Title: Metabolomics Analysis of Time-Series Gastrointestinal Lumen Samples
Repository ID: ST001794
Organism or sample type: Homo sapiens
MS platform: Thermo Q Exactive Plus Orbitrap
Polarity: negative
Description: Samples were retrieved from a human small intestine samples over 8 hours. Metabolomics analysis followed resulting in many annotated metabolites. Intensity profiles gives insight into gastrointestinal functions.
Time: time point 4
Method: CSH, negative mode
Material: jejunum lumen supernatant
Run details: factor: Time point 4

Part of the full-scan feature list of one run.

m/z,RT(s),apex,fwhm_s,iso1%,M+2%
382.914,200,1.2e5,2,-,-
212.026,200,1.1e5,4,-,-
334.105,200,9.9e4,4,-,-
213.020,201,1.5e5,23,-,-
313.077,201,1.5e5,2,-,-
118.968,201,6.5e4,11,-,-
212.099,202,1.6e5,7,-,-
396.929,202,1.6e5,6,-,-
213.022,202,1.5e5,8,-,-
227.201,202,1.1e5,16,-,-
242.984,202,9.9e4,3,-,-
137.026,203,1.9e5,4,-,-
393.283,203,2.7e5,5,-,-
230.048,203,1.0e5,4,-,-
146.023,203,1.0e5,3,-,-
240.944,203,1.0e5,5,-,-
441.279,203,5.9e4,7,-,-
710.534,203,3.5e5,2,41,-
297.279,204,5.5e5,3,19,-
136.935,204,9.5e4,3,-,-
213.134,204,1.5e5,11,-,-
209.933,204,1.1e5,3,-,-
268.900,205,1.2e5,2,-,-
426.932,205,1.0e5,9,-,-
450.313,207,1.0e5,2,-,-
289.907,207,6.1e4,2,-,-
135.034,207,2.3e5,9,-,-
171.101,207,1.1e5,4,-,-
276.942,207,1.1e5,3,-,-
389.289,208,5.9e4,4,-,-
370.243,208,1.8e5,4,-,-
374.893,208,1.4e5,3,-,-
297.279,209,2.5e5,2,-,-
742.507,209,2.2e5,2,-,-
215.081,209,1.1e5,2,-,-
469.209,209,9.9e4,5,-,-
507.373,210,1.2e5,2,-,-
264.016,210,6.6e4,6,-,-
213.019,211,1.4e5,13,-,-
215.081,211,1.2e5,2,-,-
212.048,211,1.8e5,2,-,-
762.532,211,1.2e5,2,-,-
212.021,211,5.6e5,4,-,-
240.944,212,9.9e4,20,-,-
233.923,212,2.1e5,25,-,-
403.305,212,1.2e5,2,-,-
156.979,212,9.3e4,2,-,-
288.908,213,3.8e5,66,-,-
431.336,213,1.3e5,2,-,-
284.989,213,1.1e5,4,-,-
142.039,213,6.0e4,16,-,-
382.914,214,9.7e4,2,-,-
486.898,214,9.6e4,6,-,-
139.005,214,4.0e5,5,-,-
768.522,214,3.9e5,2,29,-
397.331,214,1.4e5,2,-,-
118.028,215,1.4e5,6,-,-
762.533,215,1.0e5,2,-,-
496.888,215,5.9e4,13,-,-
215.081,215,7.8e4,2,-,-
213.136,215,1.4e5,3,-,-
148.112,216,1.6e5,4,-,-
344.134,217,8.7e4,1,-,-
215.081,217,1.2e5,2,-,-
316.103,218,9.8e4,2,-,-
738.505,218,2.0e5,2,48,-
137.026,218,1.9e5,3,-,-
374.893,218,1.5e5,2,-,-
121.028,218,1.1e5,2,-,-
334.105,218,5.7e4,9,-,-
310.901,219,2.2e5,66,-,-
339.325,219,1.2e5,4,-,-
143.019,219,9.3e4,3,-,-
633.435,220,3.7e5,3,37,-
712.550,220,1.4e5,2,43,-
325.183,221,1.6e5,4,-,-
213.022,221,1.3e5,3,-,-
242.984,221,9.8e4,7,-,-
118.968,221,9.7e4,4,-,-
215.081,221,8.6e4,7,-,-
220.019,221,1.5e5,3,-,-
297.996,222,1.6e5,10,-,-
284.989,222,9.5e4,5,-,-
492.360,223,1.3e5,2,-,-
744.523,223,3.9e5,3,69,-
483.326,223,1.3e5,5,-,-
404.895,223,1.1e5,3,-,-
227.201,223,1.1e5,16,-,-
508.347,223,1.0e5,6,-,-
440.947,223,9.5e4,5,-,-
414.886,224,1.5e5,3,-,-
344.134,224,6.0e4,7,-,-
148.112,225,1.6e5,2,-,-
165.039,225,1.1e5,3,-,-
135.034,225,2.4e5,17,-,-
291.007,225,1.4e5,5,-,-
212.022,226,3.0e5,3,-,-
215.081,226,8.5e4,2,-,-
119.023,226,5.9e4,3,-,-
393.296,227,2.0e5,4,-,-
407.282,227,1.0e5,2,-,-
211.226,227,2.4e5,10,-,-
213.132,228,1.4e5,6,-,-
316.103,228,6.2e4,9,-,-
364.888,228,9.9e4,7,-,-
215.081,228,9.7e4,2,-,-
230.048,228,9.3e4,14,-,-
138.018,228,5.9e4,3,-,-
146.023,229,1.0e5,3,-,-
216.076,229,9.4e4,2,-,-
794.507,230,2.5e5,3,56,-
142.039,230,1.2e5,3,-,-
337.310,230,2.8e5,3,15,-
336.963,230,1.0e5,26,-,-
597.391,231,4.1e5,3,34,36
621.435,231,1.8e5,2,34,-
121.028,231,1.3e5,2,-,-
831.501,231,9.8e4,2,-,-
441.279,231,5.8e4,11,-,-
330.999,231,6.2e4,14,-,-
118.028,231,1.6e5,2,-,-
714.506,231,1.3e5,2,-,-
175.952,231,1.1e5,5,-,-
740.522,232,1.4e5,2,-,-
213.022,232,1.4e5,4,-,-
358.945,233,1.3e5,2,-,-
114.935,233,9.8e4,2,-,-
215.081,233,9.1e4,5,-,-
212.048,234,2.2e5,2,-,-
633.435,234,1.5e5,2,28,-
609.391,234,2.5e5,3,59,-
159.974,234,1.9e5,12,-,-
292.945,234,1.3e5,5,-,-
740.522,235,1.7e5,2,57,-
482.331,235,1.6e5,4,-,-
778.512,235,1.6e5,2,-,-
382.914,235,1.2e5,2,-,-
370.243,235,1.1e5,2,-,-
212.099,235,1.7e5,6,-,-
316.103,235,9.1e4,10,-,-
215.067,235,6.4e4,5,-,-
418.912,236,1.3e5,4,-,-
215.081,236,9.5e4,2,-,-
116.971,236,2.0e5,20,-,-
483.326,236,1.7e5,5,-,-
507.373,236,1.3e5,3,-,-
496.888,236,1.0e5,7,-,-
199.169,237,1.4e5,3,-,-
212.048,237,1.8e5,4,-,-
446.222,237,1.0e5,4,-,-
441.279,237,5.7e4,3,-,-
287.910,238,1.4e5,3,-,-
300.911,238,1.0e5,3,-,-
211.066,238,1.0e5,5,-,-
913.581,238,2.1e5,2,59,-
325.310,239,2.0e5,2,-,-
334.106,239,5.8e4,9,-,-
290.904,239,1.1e5,3,-,-
215.081,239,6.9e4,6,-,-
915.597,240,3.7e5,2,50,-
951.573,240,3.6e5,2,63,48
409.243,240,1.0e5,6,-,-
242.984,240,9.8e4,2,-,-
212.026,240,1.4e5,4,-,-
157.014,240,1.0e5,6,-,-
486.898,241,5.8e4,23,-,-
746.538,242,1.6e5,3,-,-
215.081,242,9.6e4,5,-,-
146.023,243,6.2e4,14,-,-
638.426,243,2.1e5,3,53,-
621.435,243,4.7e5,3,46,-
575.430,243,1.8e5,4,33,-
465.325,243,6.7e4,13,-,-
212.021,244,5.0e5,2,-,-
246.980,244,1.1e5,5,-,-
152.852,244,5.9e4,2,-,-
426.932,244,1.3e5,2,-,-
334.105,244,1.1e5,2,-,-
157.085,245,8.2e4,34,-,-
325.310,245,2.4e5,2,-,-
211.066,245,6.9e4,2,-,-
213.020,246,1.6e5,29,-,-
305.022,246,1.5e5,4,-,-
116.927,247,1.2e5,6,-,-
234.920,247,3.3e5,99,-,-
137.026,247,1.9e5,5,-,-
414.886,247,1.2e5,3,-,-
322.893,247,8.0e4,2,-,-
212.021,248,5.4e5,2,-,-
148.112,248,1.8e5,6,-,-
370.867,248,1.5e5,2,-,-
425.363,248,1.0e5,2,-,-
116.024,248,9.7e4,9,-,-
299.005,248,1.3e5,2,-,-
496.889,248,1.1e5,3,-,-
409.243,248,1.1e5,8,-,-
139.005,248,3.9e5,5,-,-
211.226,249,2.4e5,3,-,-
246.980,249,1.1e5,2,-,-
486.898,249,5.9e4,7,-,-
396.929,249,1.6e5,3,-,-
240.944,249,1.2e5,11,-,-
344.134,249,1.1e5,2,-,-
143.106,250,2.2e5,29,-,-
268.900,250,1.1e5,6,-,-
440.284,250,1.2e5,2,-,-
215.081,251,1.0e5,3,-,-
239.059,251,1.0e5,2,-,-
230.048,251,6.0e4,5,-,-
135.034,251,2.6e5,8,-,-
305.022,251,1.7e5,6,-,-
733.548,251,1.0e5,3,-,-
366.992,252,9.7e4,5,-,-
212.048,252,1.8e5,6,-,-
269.248,252,1.1e5,3,-,-
156.979,252,1.1e5,3,-,-
859.533,252,5.8e4,3,-,-
292.890,252,2.8e5,99,-,-
393.283,252,1.7e5,5,-,-
404.896,253,1.3e5,2,-,-
507.373,253,1.3e5,3,-,-
336.909,253,1.3e5,5,-,-
322.947,253,9.9e4,8,-,-
212.102,253,1.5e5,4,-,-
312.897,253,6.0e4,11,-,-
828.560,254,2.3e5,2,-,-
116.927,254,1.2e5,3,-,-
215.081,254,9.3e4,2,-,-
116.971,254,2.1e5,12,-,-
236.970,254,9.9e4,8,-,-
135.034,255,2.4e5,7,-,-
119.023,255,8.8e4,2,-,-
218.962,255,5.8e4,4,-,-
143.020,256,5.9e4,24,-,-
212.099,256,2.2e5,4,-,-
213.022,257,1.4e5,2,-,-
212.926,258,3.4e5,5,-,-
211.226,258,3.1e5,5,-,-
118.028,258,1.5e5,3,-,-
394.261,258,1.1e5,3,-,-
276.942,258,1.0e5,3,-,-
449.311,258,3.0e5,8,38,-
433.334,258,2.2e5,7,-,-
393.294,258,1.5e5,2,-,-
298.129,258,1.3e5,4,-,-
344.134,258,1.2e5,2,-,-
230.048,258,1.1e5,2,-,-
154.942,258,6.0e4,5,-,-
199.169,258,2.3e5,4,-,-
508.347,258,1.8e5,3,-,-
325.183,258,1.5e5,4,-,-
138.018,258,6.1e4,8,-,-
439.282,259,2.9e5,7,21,48
212.096,259,2.8e5,30,-,-
212.048,259,1.9e5,3,-,-
373.009,259,1.4e5,5,-,-
334.105,259,1.3e5,6,-,-
403.305,259,1.0e5,3,-,-
358.994,259,1.2e5,4,-,-
137.026,260,1.4e5,5,-,-
484.329,260,1.0e5,3,-,-
269.248,260,6.3e4,7,-,-
215.080,260,7.4e4,4,-,-
507.374,260,1.5e5,4,-,-
648.367,260,1.0e5,1,-,-
215.067,260,7.8e4,5,-,-
209.003,262,1.3e5,7,-,-
446.222,262,5.8e4,6,-,-
284.989,262,1.0e5,3,-,-
146.023,262,9.7e4,15,-,-
215.081,262,5.9e4,3,-,-
393.294,263,1.4e5,3,-,-
381.372,263,1.1e5,4,-,-
276.942,263,9.6e4,10,-,-
305.022,263,1.6e5,11,-,-
143.020,263,8.0e4,6,-,-
116.024,263,6.1e4,21,-,-
211.226,264,2.8e5,2,-,-
135.034,264,2.5e5,9,-,-
215.081,264,1.1e5,3,-,-
421.328,265,1.0e5,2,-,-
312.897,265,9.7e4,2,-,-
453.312,265,1.2e5,3,-,-
212.048,266,2.1e5,4,-,-
477.358,266,1.2e5,2,-,-
334.105,266,1.0e5,4,-,-
463.342,266,7.7e4,2,-,-
365.341,266,2.0e5,3,-,-
336.963,266,1.1e5,4,-,-
213.022,267,1.4e5,4,-,-
486.898,267,9.9e4,8,-,-
344.929,267,1.2e5,2,-,-
364.888,267,1.0e5,14,-,-
440.284,267,1.0e5,3,-,-
118.968,267,9.5e4,3,-,-
135.034,268,2.3e5,4,-,-
268.900,268,1.4e5,3,-,-
400.870,268,9.1e4,10,-,-
137.026,268,1.4e5,8,-,-
507.372,268,1.4e5,4,-,-
284.267,268,1.2e5,2,-,-
240.944,268,9.8e4,3,-,-
330.999,268,9.0e4,14,-,-
264.016,268,5.9e4,3,-,-
212.099,269,2.1e5,8,-,-
196.024,269,9.6e4,8,-,-
171.138,269,1.5e5,8,-,-
212.103,269,1.4e5,12,-,-
358.945,269,1.3e5,2,-,-
246.980,269,5.9e4,4,-,-
215.067,270,6.0e4,3,-,-
712.535,270,2.0e5,4,49,-
835.533,270,1.9e5,3,61,-
215.081,270,1.1e5,6,-,-
220.019,271,1.5e5,5,-,-
419.318,271,1.4e5,3,-,-
129.090,271,1.0e5,3,-,-
212.051,271,2.9e5,23,-,-
211.226,271,3.2e5,7,-,-
772.557,271,2.2e5,3,24,-
748.512,272,5.5e5,3,44,27
465.324,272,1.2e5,4,-,-
482.331,272,2.0e5,10,-,-
143.020,273,9.9e4,3,-,-
114.935,273,9.5e4,3,-,-
382.914,273,1.1e5,6,-,-
213.019,273,1.5e5,11,-,-
157.085,273,5.8e4,14,-,-
393.293,274,1.5e5,2,-,-
264.015,274,1.1e5,2,-,-
299.993,274,5.8e4,2,-,-
885.547,274,1.4e5,2,-,-
242.984,274,1.2e5,2,-,-
287.910,274,1.0e5,10,-,-
464.916,274,6.0e4,3,-,-
212.043,274,9.9e4,6,-,-
366.992,274,6.1e4,9,-,-
276.990,275,1.1e5,25,-,-
236.970,275,9.5e4,12,-,-
409.243,276,6.0e4,2,-,-
220.019,276,1.4e5,8,-,-
115.919,276,1.0e5,8,-,-
156.979,276,1.0e5,8,-,-
507.373,277,1.5e5,3,-,-
496.888,277,9.4e4,3,-,-
861.548,277,1.7e5,3,60,-
213.132,277,1.5e5,10,-,-
215.081,277,6.7e4,5,-,-
135.034,278,2.3e5,10,-,-
305.022,278,1.7e5,3,-,-
119.023,279,5.8e4,23,-,-
218.005,280,1.2e5,4,-,-
239.059,280,1.1e5,2,-,-
648.369,280,1.1e5,2,-,-
119.945,280,6.0e4,2,-,-
213.019,280,1.6e5,4,-,-
212.022,281,3.1e5,4,-,-
215.081,281,1.1e5,4,-,-
212.048,281,1.9e5,1,-,-
366.992,281,5.8e4,4,-,-
486.898,282,1.0e5,5,-,-
276.942,283,1.0e5,2,-,-
146.964,283,1.4e5,2,-,-
213.089,283,1.6e5,3,-,-
426.932,284,1.0e5,3,-,-
284.267,285,1.1e5,3,-,-
157.085,285,9.4e4,9,-,-
373.009,286,1.5e5,4,-,-
396.929,286,1.4e5,6,-,-
143.023,286,1.0e5,4,-,-
172.961,286,5.9e4,12,-,-
215.081,286,5.8e4,7,-,-
353.341,286,3.4e5,4,-,-
213.022,286,1.4e5,3,-,-
213.135,287,1.6e5,6,-,-
761.580,288,4.5e5,3,35,-
218.005,288,8.9e4,3,-,-
750.527,288,6.0e4,3,-,-
135.034,288,2.6e5,12,-,-
213.019,288,1.6e5,13,-,-
137.026,288,1.5e5,4,-,-
212.048,288,1.3e5,2,-,-
213.089,288,1.7e5,1,-,-
299.993,288,8.8e4,5,-,-
483.326,289,2.5e5,9,-,-
334.105,290,9.7e4,6,-,-
508.348,290,1.4e5,4,-,-
387.025,290,1.1e5,3,-,-
146.023,291,1.0e5,6,-,-
116.024,291,1.0e5,9,-,-
486.899,291,9.8e4,7,-,-
226.090,292,1.5e5,5,-,-
227.201,292,1.2e5,8,-,-
299.005,292,1.1e5,3,-,-
212.099,292,1.9e5,9,-,-
305.022,292,1.4e5,8,-,-
226.053,292,1.2e5,7,-,-
286.111,292,1.2e5,2,-,-
269.248,292,1.1e5,6,-,-
223.019,292,2.5e5,35,-,-
